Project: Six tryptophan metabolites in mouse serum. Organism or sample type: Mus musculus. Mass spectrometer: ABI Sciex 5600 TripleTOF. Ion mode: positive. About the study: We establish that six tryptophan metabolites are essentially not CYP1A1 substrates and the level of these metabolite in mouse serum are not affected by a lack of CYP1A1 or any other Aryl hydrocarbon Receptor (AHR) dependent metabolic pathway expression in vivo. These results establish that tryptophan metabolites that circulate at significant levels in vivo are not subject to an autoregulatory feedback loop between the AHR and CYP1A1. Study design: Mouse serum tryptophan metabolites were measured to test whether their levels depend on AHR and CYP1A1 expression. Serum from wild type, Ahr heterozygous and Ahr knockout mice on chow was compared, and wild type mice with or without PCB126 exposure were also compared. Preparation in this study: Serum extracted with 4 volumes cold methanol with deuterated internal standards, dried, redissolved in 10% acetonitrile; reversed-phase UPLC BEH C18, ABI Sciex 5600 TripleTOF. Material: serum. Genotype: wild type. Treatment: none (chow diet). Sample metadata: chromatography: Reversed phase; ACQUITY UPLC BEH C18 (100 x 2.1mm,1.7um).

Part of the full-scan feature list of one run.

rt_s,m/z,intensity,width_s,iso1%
1103,452.391,9.7e2,28,-
1103,690.464,7.5e2,18,-
1103,369.294,7.1e2,28,-
1103,841.569,5.3e2,26,-
1103,60.044,4.6e2,70,-
1103,944.714,4.3e2,44,-
1103,408.363,4.0e2,18,-
1103,245.878,3.8e2,52,-
1103,709.506,3.5e2,10,-
1103,726.469,3.4e2,36,-
1103,885.547,3.1e2,31,-
1103,85.940,3.0e2,62,-
1103,772.503,3.0e2,21,-
1103,854.548,2.9e2,16,-
1103,757.632,2.5e2,36,-
1106,437.233,3.4e2,60,-
1106,184.984,3.2e2,60,-
1106,733.475,2.2e2,23,-
1109,304.663,1.5e3,10,47
1109,510.352,1.5e3,10,28
1109,295.676,1.0e3,10,-
1109,305.661,7.5e2,10,-
1109,843.626,5.6e2,36,-
1109,638.414,2.7e2,16,-
1109,128.959,2.3e2,26,-
1111,763.602,5.8e2,23,-
1111,481.335,4.6e2,21,-
1111,774.575,4.5e2,16,-
1111,331.208,3.8e2,31,-
1111,436.397,3.7e2,23,-
1111,788.512,3.3e2,16,-
1111,90.506,2.6e2,57,-
1114,122.095,1.1e3,189,-
1114,663.454,4.5e2,23,-
1114,402.331,4.2e2,23,-
1114,619.408,3.2e2,31,-
1114,97.999,2.8e2,62,-
1114,742.497,2.5e2,21,-
1114,70.990,2.5e2,26,-
1114,623.307,2.3e2,26,-
1116,319.260,1.6e3,21,25
1116,447.342,6.4e2,31,-
1116,353.155,6.2e2,62,-
1116,414.322,5.4e2,13,-
1116,367.334,4.7e2,26,-
1116,473.354,4.1e2,13,-
1116,815.608,3.8e2,26,-
1116,633.408,3.4e2,16,-
1116,733.585,3.2e2,10,-
1116,391.339,3.1e2,26,-
1116,138.976,2.8e2,62,-
1119,526.303,3.9e2,41,-
1119,715.469,3.1e2,18,-
1119,441.293,2.8e2,23,-
1119,186.220,2.7e2,28,-
1119,659.515,2.5e2,18,-
1122,673.520,1.3e3,23,37
1122,524.294,5.9e2,62,-
1122,328.260,5.5e2,16,-
1122,768.666,4.4e2,23,-
1122,69.993,4.0e2,60,-
1124,664.449,1.0e3,18,35
1129,741.948,3.4e2,23,-
1129,324.325,3.1e2,13,-
1129,658.501,2.3e2,10,-
1132,198.125,1.4e3,13,-
1132,376.271,1.2e3,10,-
1132,413.216,1.0e3,13,-
1132,283.261,7.8e2,13,-
1132,247.240,7.1e2,13,-
1132,559.144,6.4e2,13,-
1132,493.246,6.1e2,13,-
1132,410.208,5.8e2,13,-
1132,774.588,4.8e2,18,-
1132,402.339,4.6e2,21,-
1132,815.560,4.2e2,28,-
1132,633.498,4.1e2,21,-
1132,343.138,3.9e2,13,-
1132,776.597,3.7e2,26,-
1132,589.425,3.4e2,21,-
1132,552.502,2.8e2,18,-
1132,869.641,2.3e2,23,-
1132,615.403,2.3e2,23,-
1134,769.581,9.7e2,13,-
1134,811.597,9.3e2,23,-
1134,401.338,8.8e2,18,-
1134,441.249,8.3e2,13,-
1134,814.617,7.1e2,13,-
1134,789.613,6.9e2,34,-
1134,840.631,6.6e2,8,-
1134,765.618,6.6e2,44,-
1134,943.708,6.5e2,36,-
1134,703.463,6.0e2,18,-
1134,366.138,4.8e2,10,-
1134,743.500,4.7e2,16,-
1134,909.536,4.6e2,39,-
1134,803.596,4.5e2,16,-
1134,650.498,4.2e2,31,-
1134,767.497,3.6e2,28,-
1134,541.172,3.6e2,13,-
1134,355.279,3.4e2,23,-
1134,757.583,3.4e2,26,-
1134,689.447,3.4e2,18,-
1134,845.631,3.3e2,16,-
1134,485.230,3.2e2,47,-
1134,481.260,2.9e2,36,-
1134,494.319,2.3e2,23,-
1137,600.393,1.5e3,13,59
1137,269.245,6.4e2,26,-
1137,436.336,5.9e2,28,-
1137,495.362,4.8e2,54,-
1137,887.557,4.0e2,26,-
1137,471.341,4.0e2,28,-
1137,251.235,3.9e2,18,-
1137,606.441,3.8e2,18,-
1137,648.482,3.2e2,16,-
1137,942.703,3.2e2,16,-
1137,437.336,3.0e2,21,-
1140,704.477,7.1e2,23,-
1140,497.351,5.4e2,13,-
1140,545.398,3.2e2,18,-
1140,249.184,2.4e2,13,-
1142,793.619,1.4e3,16,-
1145,362.301,1.7e3,13,29
1145,406.290,1.6e3,10,-
1145,209.152,1.4e3,10,-
1145,244.189,1.3e3,13,-
1145,266.171,1.3e3,16,-
1145,368.315,1.1e3,10,-
1145,208.168,9.3e2,13,-
1145,424.279,7.9e2,16,-
1145,236.162,7.9e2,16,-
1145,198.184,7.0e2,10,-
1145,191.142,6.5e2,10,-
1145,718.457,6.3e2,16,-
1145,211.168,6.3e2,10,-
1145,221.175,6.1e2,13,-
1145,173.131,5.0e2,10,-
1145,193.158,3.8e2,13,-
1145,575.498,2.9e2,18,-
1145,720.473,2.5e2,13,-
1145,222.180,2.2e2,13,-
1145,742.953,1.9e2,13,-
1147,250.176,2.5e3,16,13
1147,361.270,5.1e2,47,-
1147,522.350,5.0e2,21,-
1147,487.358,4.6e2,13,-
1147,788.533,4.1e2,16,-
1147,330.123,3.9e2,10,-
1147,389.250,3.4e2,10,-
1147,414.171,3.3e2,13,-
1147,591.493,3.2e2,13,-
1147,714.468,3.1e2,18,-
1147,241.103,2.8e2,13,-
1147,173.077,2.7e2,57,-
1147,225.911,2.7e2,16,-
1147,214.178,2.6e2,10,-
1147,645.288,2.3e2,21,-
1147,444.335,2.0e2,16,-
1147,615.491,2.0e2,16,-
1150,603.288,9.7e2,28,56
1150,621.298,9.6e2,26,44
1150,623.307,3.9e2,16,-
1150,310.131,3.4e2,13,-
1150,245.879,2.2e2,26,-
1150,184.057,1.8e2,16,-
1150,149.022,1.7e2,41,-
1153,643.279,1.1e3,28,-
1153,307.261,8.1e2,16,-
1153,331.262,3.7e2,13,-
1153,103.956,1.9e2,34,-
1155,144.981,1.3e2,39,-
1158,249.183,1.6e2,28,-
1160,393.292,1.6e2,13,-
1160,125.090,8.1e1,16,-
1166,53.844,8.7e1,16,-
1168,353.830,5.4e2,13,-
1168,312.805,4.7e2,18,-
1168,313.809,4.0e2,16,-
1168,290.857,3.5e2,18,-
1168,360.803,3.1e2,23,-
1168,425.758,3.0e2,10,44
1168,365.781,2.9e2,26,-
1168,429.732,2.9e2,18,-
1168,254.910,2.8e2,18,-
1168,313.902,2.2e2,28,-
1168,245.854,2.2e2,34,-
1168,286.880,2.1e2,18,-
1168,239.087,1.8e2,41,-
1168,137.963,1.6e2,23,-
1168,356.276,1.6e2,10,-
1168,355.107,1.4e2,13,-
1168,215.887,1.4e2,18,-
1168,146.934,1.4e2,13,-
1171,370.833,1.2e3,18,30
1171,212.879,1.1e3,16,-
1171,253.906,6.6e2,13,-
1171,213.886,5.0e2,26,-
1171,331.882,3.8e2,16,-
1171,401.734,1.7e2,16,-
1171,135.925,1.7e2,21,-
1171,189.863,1.5e2,10,-
1171,174.954,1.4e2,18,-
1171,196.884,1.0e2,10,-
1173,148.931,5.0e2,23,-
1173,283.824,3.6e2,28,-
1173,285.822,2.5e2,23,-
1176,451.712,1.4e2,10,-
1178,274.856,1.8e2,18,-
1178,388.726,1.7e2,16,-
1178,393.778,1.6e2,18,-
1178,116.069,1.5e2,23,-
1178,231.894,1.1e2,13,-
1178,202.950,1.1e2,28,-
1181,149.955,3.5e2,21,-
1181,596.632,2.1e2,16,-
1181,407.784,1.9e2,16,-
1181,99.935,1.4e2,21,-
1181,161.095,1.0e2,31,-
1184,454.783,6.0e2,21,-
1184,496.707,3.7e2,18,-
1184,436.715,1.1e2,28,-
1186,482.709,2.0e2,21,-
1189,215.863,1.3e2,28,-
